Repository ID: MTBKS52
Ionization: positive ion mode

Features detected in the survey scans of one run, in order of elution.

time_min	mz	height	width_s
9.82	943.699	6.6e1	6
9.82	1180.131	5.4e1	6
9.82	953.896	3.7e1	4
9.82	947.682	3.2e1	5
9.82	947.894	3.2e1	8
9.82	947.106	3.2e1	7
9.82	946.910	2.5e1	5
9.83	111.983	2.2e1	6
9.84	1183.640	2.4e1	11
9.87	128.952	4.3e1	13
9.87	130.967	4.3e1	27
9.87	1191.367	2.1e1	4
9.94	115.964	2.5e1	5
9.94	183.081	6.0e1	8
9.94	186.959	4.3e1	16
10.00	130.967	3.9e1	23
10.02	415.217	3.1e1	3
10.08	115.964	2.0e1	6
10.09	141.962	4.6e1	24
10.11	143.962	2.1e1	5
10.13	460.268	5.1e1	10
10.13	446.260	2.8e1	5
10.14	113.965	5.1e1	30
10.16	319.307	2.7e1	3
10.16	139.989	2.7e1	12
10.17	128.953	4.4e1	18
10.18	111.981	2.4e1	6
10.21	135.120	3.2e1	9
10.22	381.262	4.4e1	6
10.22	191.178	3.0e1	4
10.24	346.296	8.6e1	12
10.25	705.337	5.0e1	4
10.25	706.325	3.8e1	5
10.25	390.320	3.1e1	3
10.25	678.374	2.1e1	5
10.26	499.323	2.6e1	2
10.26	706.816	2.4e1	4
10.26	366.644	2.3e1	4
10.27	1032.526	6.5e1	5
10.27	1032.541	6.1e1	6
10.27	571.232	2.7e1	4
10.31	115.964	2.0e1	13
10.32	110.017	2.9e1	6
10.32	191.183	2.7e1	3
10.32	139.990	2.6e1	12
10.32	338.243	2.5e1	6
10.32	390.321	7.4e1	4
10.32	135.117	3.8e1	6
10.33	191.180	2.7e1	5
10.33	297.243	2.5e1	11
10.34	368.147	6.5e1	7
10.34	358.153	2.8e1	3
10.34	285.123	2.0e1	7
10.35	1370.774	3.8e1	3
10.35	615.300	3.4e1	5
10.35	382.271	2.2e1	6
10.35	734.286	2.1e1	7
10.35	279.234	2.0e1	6
10.36	707.322	6.6e1	4
10.36	1044.521	6.4e1	4
10.36	696.386	6.3e1	4
10.36	673.301	5.6e1	6
10.36	702.352	5.2e1	6
10.36	569.244	5.2e1	5
10.36	1042.512	4.8e1	3
10.36	366.643	3.9e1	3
10.36	722.427	3.7e1	3
10.36	593.241	3.3e1	4
10.36	730.791	3.0e1	4
10.36	779.299	2.8e1	5
10.36	1382.710	2.3e1	3
10.36	474.254	2.3e1	3
10.36	741.288	2.2e1	8
10.37	571.240	6.3e1	7
10.37	733.297	6.1e1	4
10.37	708.419	4.6e1	5
10.37	368.645	4.4e1	6
10.37	1152.647	4.2e1	3
10.37	1406.665	3.8e1	4
10.37	1371.754	3.2e1	4
10.37	697.368	2.5e1	4
10.37	1335.728	2.3e1	3
10.37	1381.194	2.0e1	3
10.38	1210.148	2.1e1	11
10.41	474.245	2.6e1	4
10.41	382.263	2.3e1	6
10.43	474.256	2.5e1	6
10.43	1209.627	1.9e1	10
10.43	1209.893	1.9e1	12
10.45	110.018	2.8e1	13
10.48	141.956	2.5e1	5
10.49	498.262	2.9e1	4
10.49	617.243	2.7e1	3
10.49	143.965	2.0e1	4
10.51	452.237	5.0e1	7
10.51	115.967	2.2e1	9
10.52	540.307	8.8e1	5
10.52	181.126	2.0e1	4
10.53	261.223	6.4e1	5
10.53	412.208	3.7e1	3
10.53	240.100	2.8e1	4
10.54	677.365	2.0e1	4
10.55	337.242	2.9e1	3
10.58	139.992	2.8e1	6
10.58	595.290	2.6e1	5
10.60	732.295	4.9e1	8
10.60	468.307	1.9e1	5
10.61	498.304	3.6e1	4
10.61	569.237	3.0e1	5
10.62	497.311	8.3e1	5
10.62	659.361	7.4e1	4
10.62	1375.713	4.2e1	3
10.62	708.407	3.9e1	3
10.62	673.310	3.6e1	6
10.63	515.322	8.2e1	5
10.63	704.327	7.9e1	4
10.63	243.212	5.2e1	3
10.63	733.302	5.0e1	6
10.63	633.270	4.1e1	5
10.63	262.230	3.5e1	4
10.63	1376.734	3.5e1	4
10.63	1043.515	3.2e1	4
10.63	366.146	3.0e1	7
10.63	1152.641	2.9e1	4
10.63	269.173	2.4e1	8
10.63	779.302	2.1e1	4
10.64	677.374	4.4e1	5
10.64	368.141	4.4e1	8
10.64	309.207	2.1e1	5
10.66	275.198	3.8e1	5
10.67	577.271	3.6e1	5
10.67	596.289	2.7e1	3
10.69	617.266	4.3e1	5
10.69	458.270	2.5e1	2
10.69	111.520	2.2e1	28
10.73	143.959	2.3e1	11
10.74	256.300	1.9e1	5
10.76	492.270	4.9e1	7
10.76	452.246	4.1e1	7
10.76	275.201	3.1e1	3
10.76	110.019	2.5e1	13
10.76	540.307	5.3e1	3
10.76	130.970	2.9e1	4
10.77	492.278	6.4e1	4
10.80	494.321	3.1e1	4
10.82	1047.537	2.2e1	3
10.82	186.957	3.6e1	4
10.84	520.266	6.2e1	6
10.86	128.953	3.3e1	39
10.88	110.017	2.7e1	17
10.89	577.270	2.3e1	5
10.92	1016.542	4.1e1	13
10.92	1046.541	3.3e1	17
10.93	111.521	2.1e1	13
10.95	110.020	3.1e1	5
10.95	154.992	1.9e1	3
10.96	139.990	3.5e1	45
10.96	130.967	2.8e1	18
10.98	143.962	2.3e1	10
10.98	115.965	2.2e1	25
11.00	317.213	1.9e1	6
11.01	158.964	6.2e1	4
11.01	701.376	3.9e1	4
11.01	1018.528	2.0e1	6
11.02	113.965	5.1e1	46
11.02	141.963	4.2e1	4
11.02	351.147	3.3e1	5
11.02	331.136	3.0e1	6
11.02	330.127	1.9e1	4
11.03	577.281	3.7e1	5
11.03	259.213	2.4e1	6
11.03	330.135	2.4e1	5
11.05	112.963	1.9e1	3
11.06	143.961	2.1e1	3
11.09	158.964	6.5e1	30
11.09	661.369	2.3e1	4
11.11	661.378	2.7e1	5
11.11	184.985	2.1e1	7
11.13	355.285	3.7e1	3
11.13	696.412	3.2e1	5
11.13	263.242	2.7e1	6
11.13	111.522	2.3e1	2
11.14	263.237	3.6e1	4
11.14	499.329	2.3e1	5
11.15	130.968	2.5e1	20
11.15	563.167	2.1e1	6
11.15	461.192	2.8e1	9
11.16	307.191	2.3e1	7
11.17	561.178	4.4e1	6
11.17	1309.054	2.8e1	3
11.17	259.208	2.4e1	6
11.17	1065.406	2.2e1	3
11.18	494.328	2.4e1	22
11.19	558.172	6.4e1	10
11.19	1031.491	3.3e1	5
11.20	528.237	7.7e1	7
11.20	561.168	5.9e1	4
11.20	559.176	4.7e1	10
11.20	1024.586	4.3e1	4
11.20	1063.419	2.8e1	6
11.20	991.495	2.3e1	6
11.20	1062.404	2.2e1	4
11.20	229.047	2.0e1	6
11.20	1031.470	2.9e1	6
11.20	1046.552	2.3e1	7
11.21	775.434	2.3e1	11
11.23	338.275	5.6e1	7
11.24	481.298	2.3e1	6
11.24	1352.075	1.9e1	6
11.24	1358.415	1.9e1	5
11.25	500.273	8.7e1	4
11.25	955.575	7.6e1	4
11.25	1353.063	4.8e1	6
11.25	534.212	3.6e1	7
11.25	392.180	2.3e1	6
11.25	1015.556	2.3e1	5
11.25	410.198	1.9e1	6
11.26	1352.388	4.5e1	4
11.26	543.326	4.0e1	5
11.26	632.200	3.2e1	7
11.26	410.191	2.4e1	4
11.26	1352.405	4.1e1	8
11.26	1014.544	3.8e1	6
11.26	139.988	3.1e1	7
11.26	1358.059	2.9e1	5
11.26	632.188	2.6e1	6
11.27	997.631	6.3e1	4
11.27	1019.594	3.6e1	4
11.27	1018.546	2.4e1	4
11.28	1014.786	4.0e1	8
11.28	521.954	3.4e1	4
11.28	1357.730	2.6e1	4
11.28	1018.783	2.4e1	8
11.28	775.422	2.2e1	4
11.28	474.220	2.0e1	4
11.29	1352.729	5.5e1	7
11.29	240.099	5.0e1	6
11.29	337.168	2.0e1	5
11.29	553.266	2.0e1	5
11.30	543.317	7.1e1	4
11.30	1039.672	7.1e1	4
11.30	412.211	6.8e1	6
11.30	240.104	5.0e1	5
11.30	288.631	4.3e1	5
11.30	502.329	2.9e1	4
11.30	634.196	2.4e1	7
11.30	544.786	2.3e1	4
11.30	334.163	2.1e1	2
11.30	184.077	2.1e1	5
11.30	806.956	2.1e1	4
11.31	547.294	4.9e1	3
11.31	546.782	4.6e1	3
11.31	548.290	4.4e1	4
11.31	288.627	3.4e1	3
11.31	622.259	2.8e1	3
11.31	287.627	3.6e1	4
11.31	545.789	2.9e1	3
11.33	139.990	3.9e1	13
11.33	141.962	3.9e1	14
11.33	634.211	3.4e1	5
11.35	184.986	1.9e1	9
11.36	128.954	2.8e1	5
11.37	637.203	5.1e1	8
11.37	602.265	3.6e1	5
11.37	597.320	2.1e1	7
11.37	582.266	2.0e1	3
11.37	632.192	6.2e1	5
11.37	440.273	2.7e1	5
11.37	286.120	2.4e1	3
11.38	511.255	6.9e1	7
11.38	243.215	4.4e1	4
11.38	1149.519	2.8e1	5
11.38	1147.525	2.1e1	5
11.39	568.228	6.5e1	5
11.39	543.274	6.2e1	5
11.39	569.239	5.5e1	7
11.39	544.271	4.8e1	8
11.39	355.282	4.6e1	6
11.39	1036.592	4.4e1	5
11.39	553.276	3.1e1	8
11.39	542.275	3.0e1	3
11.39	545.269	2.9e1	6
11.39	506.274	1.9e1	6
11.40	498.314	7.3e1	7
11.40	471.236	4.7e1	7
11.40	993.615	2.6e1	4
11.40	534.339	2.4e1	4
11.40	1082.534	2.3e1	4
11.40	610.251	2.1e1	5
11.40	115.967	1.9e1	7
11.41	701.369	4.9e1	9
11.41	262.225	4.0e1	5
11.41	431.187	2.8e1	6
11.42	338.276	4.4e1	4
11.42	275.203	3.3e1	4
11.42	263.239	2.6e1	5
11.42	696.422	2.5e1	7
11.42	482.319	6.0e1	10
11.42	732.304	2.1e1	6
11.43	482.327	6.4e1	7
11.43	500.269	2.8e1	3
11.44	113.965	3.7e1	16
11.45	110.019	3.3e1	18
11.45	128.952	2.2e1	10
11.49	460.285	8.7e1	6
11.49	471.149	4.1e1	6
11.49	558.171	2.6e1	5
11.50	982.536	7.9e1	6
11.50	955.582	6.1e1	5
11.50	559.179	2.7e1	8
11.50	229.052	2.4e1	6
11.50	473.149	2.0e1	5
11.51	460.279	8.4e1	6
11.51	500.277	7.2e1	5
11.51	470.235	3.8e1	12
11.52	997.633	4.8e1	5
11.52	534.211	2.6e1	6
11.53	984.555	7.9e1	6
11.53	992.608	4.9e1	4
11.53	530.249	2.8e1	6
11.53	563.187	2.6e1	6
11.53	1009.515	2.2e1	5
11.53	1046.559	2.0e1	6
11.53	1011.527	4.4e1	3
11.53	560.189	3.5e1	5
11.53	229.048	2.5e1	8
11.53	184.985	2.1e1	6
11.54	505.251	6.5e1	6
11.54	1075.511	2.6e1	3
11.54	540.758	2.3e1	7
11.54	1025.578	2.2e1	4
11.55	1024.593	4.2e1	4
11.55	1048.558	3.4e1	3
11.55	1077.490	3.2e1	4
11.55	467.130	1.9e1	3
11.56	412.210	4.8e1	7
11.56	1039.663	2.7e1	4
11.56	546.782	2.5e1	5
11.56	288.631	2.5e1	6
11.56	453.237	2.2e1	8
11.57	471.238	6.4e1	3
11.57	549.292	2.1e1	3
11.57	548.291	2.0e1	3
11.58	545.784	3.2e1	6
11.58	1075.491	3.1e1	5
11.59	141.961	3.3e1	6
11.60	405.264	2.7e1	3
11.61	571.242	4.9e1	8
11.62	471.226	6.9e1	5
11.62	423.275	2.8e1	5
11.62	598.299	2.7e1	6
11.62	570.241	2.6e1	7
11.62	583.405	2.6e1	4
11.62	516.323	2.2e1	5
11.62	610.234	2.0e1	4
11.63	511.250	7.4e1	8
11.63	311.035	3.2e1	5
11.63	617.232	2.3e1	6
11.64	568.233	8.7e1	6
11.64	533.348	6.4e1	3
11.64	431.200	4.5e1	8
11.64	544.772	3.3e1	5
11.64	800.436	3.2e1	4
11.64	139.988	3.1e1	7
11.64	635.195	3.1e1	11
11.64	573.235	2.7e1	5
11.64	505.221	2.7e1	2
11.64	542.780	2.6e1	5
11.64	569.238	6.7e1	8
11.64	515.324	6.2e1	5
11.64	406.185	3.3e1	6
11.64	286.121	3.0e1	7
11.64	572.244	2.0e1	4
11.64	143.963	2.0e1	14
11.65	243.211	5.5e1	6
11.65	580.292	5.2e1	7
11.65	635.205	3.5e1	5
11.65	553.279	3.0e1	9
11.66	583.417	2.6e1	4
11.67	601.261	2.0e1	8
11.68	184.988	2.0e1	7
11.69	501.285	2.2e1	3
11.70	677.379	2.8e1	3
11.70	313.274	2.6e1	5
11.72	139.990	3.8e1	16
11.72	128.956	2.1e1	4
11.72	113.015	2.0e1	11
11.73	651.226	2.8e1	6
11.73	130.967	2.2e1	6
11.74	353.265	3.0e1	4
11.74	115.967	2.2e1	8
11.75	1114.814	3.0e1	3
11.75	653.230	2.2e1	3
11.76	335.264	2.1e1	4
11.76	186.954	2.1e1	7
11.77	1103.304	4.1e1	3
11.78	1114.544	2.7e1	8
11.79	1103.320	4.6e1	6
11.79	335.154	2.7e1	4
11.79	1470.083	2.6e1	6
